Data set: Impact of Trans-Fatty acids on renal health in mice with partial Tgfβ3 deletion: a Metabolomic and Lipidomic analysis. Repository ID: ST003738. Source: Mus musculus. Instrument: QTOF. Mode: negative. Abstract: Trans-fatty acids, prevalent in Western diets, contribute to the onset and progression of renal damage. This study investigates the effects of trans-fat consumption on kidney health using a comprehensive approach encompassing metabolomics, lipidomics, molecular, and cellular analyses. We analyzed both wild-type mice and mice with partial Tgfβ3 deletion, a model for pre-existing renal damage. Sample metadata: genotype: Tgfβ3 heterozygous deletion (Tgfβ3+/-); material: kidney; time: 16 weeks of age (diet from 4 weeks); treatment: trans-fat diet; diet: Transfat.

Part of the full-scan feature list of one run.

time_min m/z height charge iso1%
16.00 955.455 1.9e3 - -
16.00 850.576 1.1e3 - -
16.02 882.587 9.0e2 - -
16.03 225.917 1.0e3 - -
16.03 756.075 1.0e3 - -
16.03 122.931 1.0e3 - -
16.05 966.102 2.4e3 - -
16.05 969.101 1.2e3 1 52
16.05 149.907 1.0e3 - -
16.05 608.038 9.7e2 - -
16.05 201.896 9.6e2 - -
16.07 968.557 1.0e3 - -
16.08 892.086 1.1e3 1 85
16.08 166.994 1.0e3 - -
16.10 703.545 1.5e3 - -
16.12 797.533 1.7e3 - -
16.13 907.585 2.2e3 - -
16.13 964.138 1.1e3 - -
16.13 152.980 9.3e2 - -
16.15 718.538 1.2e3 - -
16.15 1006.547 1.2e3 - -
16.15 984.537 9.5e2 - -
16.15 948.162 9.4e2 1 93
16.15 128.933 8.9e2 - -
16.17 1005.053 3.3e3 2 110
16.17 174.878 9.8e2 - -
16.18 1028.056 1.4e3 2 115
16.20 818.587 1.3e3 - -
16.20 376.929 1.3e3 - -
16.20 974.568 1.3e3 1 58
16.20 819.535 9.4e2 - -
16.20 210.949 8.9e2 - -
16.22 871.573 1.2e3 - -
16.22 117.930 1.1e3 - -
16.22 61.989 9.3e2 - -
16.23 763.372 2.7e3 - -
16.23 765.370 1.9e3 1 56
16.23 908.587 8.9e2 - -
16.25 1042.669 1.3e3 1 65
16.27 739.495 2.4e3 - -
16.27 226.998 8.9e2 - -
16.30 725.479 1.6e3 - -
16.30 770.403 9.5e2 - -
16.32 758.418 2.4e3 1 48
16.32 1152.761 2.2e3 1 66
16.32 871.597 1.4e3 - -
16.32 281.985 1.2e3 - -
16.32 740.501 1.1e3 - -
16.32 225.007 1.1e3 - -
16.32 754.339 1.0e3 - -
16.33 853.645 2.6e3 - -
16.33 755.480 1.1e3 - -
16.33 872.613 1.1e3 - -
16.35 768.447 2.6e3 1 51
16.35 826.641 1.3e3 - -
16.35 913.578 1.0e3 - -
16.37 956.964 1.0e3 - -
16.37 121.029 9.5e2 - -
16.38 861.546 1.2e3 - -
16.40 919.468 1.3e3 - -
16.42 910.518 2.5e3 1 53
16.42 890.597 1.3e3 - -
16.42 355.987 8.9e2 - -
16.43 920.472 1.6e3 1 53
16.45 860.542 2.5e3 - -
16.45 967.103 1.8e3 - -
16.45 978.511 1.3e3 1 74
16.45 904.504 9.6e2 1 73
16.45 988.461 8.8e2 - -
16.47 894.082 1.0e3 - -
16.47 180.916 9.9e2 - -
16.47 150.009 8.9e2 - -
16.48 780.560 2.6e3 - -
16.50 926.570 1.7e3 1 54
16.50 255.010 1.2e3 - -
16.50 460.001 1.0e3 - -
16.52 662.573 2.5e3 1 42
16.52 887.608 2.2e3 1 48
16.53 781.562 1.3e3 - -
16.53 730.574 1.2e3 - -
16.53 850.560 1.0e3 - -
16.53 1178.780 1.0e3 - -
16.53 160.842 9.1e2 - -
16.55 946.588 2.5e3 1 57
16.55 737.557 1.5e3 - -
16.55 413.001 1.1e3 - -
16.55 256.935 1.0e3 - -
16.55 744.048 9.1e2 - -
16.55 970.100 8.8e2 - -
16.55 936.529 8.8e2 - -
16.57 846.667 2.0e3 1 63
16.57 596.008 1.0e3 - -
16.58 886.522 3.0e3 1 52
16.58 968.101 1.9e3 - -
16.58 954.507 1.7e3 - -
16.58 880.514 1.1e3 - -
16.58 161.894 1.0e3 - -
16.58 893.086 1.0e3 - -
16.60 813.547 2.8e3 - -
16.60 966.099 2.5e3 - -
